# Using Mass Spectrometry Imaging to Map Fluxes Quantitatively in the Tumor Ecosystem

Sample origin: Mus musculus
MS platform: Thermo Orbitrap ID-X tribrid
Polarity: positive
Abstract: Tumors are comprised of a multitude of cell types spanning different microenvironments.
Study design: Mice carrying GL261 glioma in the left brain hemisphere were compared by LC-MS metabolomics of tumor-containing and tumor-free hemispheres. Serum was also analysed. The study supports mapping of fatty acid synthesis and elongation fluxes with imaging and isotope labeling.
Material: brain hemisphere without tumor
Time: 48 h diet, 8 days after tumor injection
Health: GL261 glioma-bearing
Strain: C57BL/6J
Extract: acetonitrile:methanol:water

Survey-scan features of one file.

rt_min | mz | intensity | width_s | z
7.41 | 103.075 | 8.7e3 | 29 | -
7.41 | 206.154 | 6.3e3 | 52 | -
7.41 | 152.057 | 5.9e3 | 16 | -
7.41 | 169.086 | 5.0e3 | 15 | -
7.41 | 254.939 | 4.5e3 | 13 | -
7.41 | 418.843 | 4.4e3 | 13 | -
7.41 | 356.887 | 4.2e3 | 17 | -
7.41 | 269.107 | 3.7e3 | 15 | -
7.41 | 206.055 | 3.6e3 | 15 | -
7.44 | 277.053 | 6.8e3 | 9 | -
7.44 | 106.052 | 6.6e3 | 10 | -
7.44 | 284.080 | 5.4e3 | 13 | -
7.44 | 126.066 | 2.5e3 | 31 | -
7.47 | 455.094 | 1.4e4 | 10 | -
7.47 | 285.121 | 1.3e4 | 13 | -
7.47 | 456.098 | 1.2e4 | 11 | -
7.47 | 114.091 | 1.0e4 | 17 | -
7.47 | 333.089 | 9.4e3 | 9 | -
7.47 | 453.088 | 9.1e3 | 10 | -
7.47 | 150.087 | 8.3e3 | 15 | -
7.47 | 380.858 | 7.9e3 | 13 | -
7.47 | 454.091 | 7.6e3 | 10 | -
7.47 | 588.087 | 7.1e3 | 8 | -
7.47 | 328.072 | 6.9e3 | 9 | -
7.47 | 452.085 | 6.3e3 | 10 | -
7.47 | 451.081 | 5.9e3 | 9 | -
7.47 | 338.886 | 5.7e3 | 19 | -
7.47 | 570.250 | 4.3e3 | 7 | -
7.47 | 329.076 | 4.3e3 | 19 | -
7.47 | 329.157 | 3.9e3 | 8 | -
7.47 | 194.117 | 3.0e3 | 8 | -
7.51 | 346.041 | 1.9e4 | 11 | -
7.51 | 469.050 | 9.0e3 | 10 | -
7.51 | 124.087 | 7.6e3 | 17 | -
7.51 | 332.086 | 7.3e3 | 13 | -
7.51 | 330.079 | 7.0e3 | 13 | -
7.51 | 191.066 | 4.7e3 | 8 | -
7.54 | 149.083 | 1.6e4 | 23 | -
7.54 | 106.077 | 1.2e4 | 21 | -
7.54 | 87.063 | 9.4e3 | 21 | -
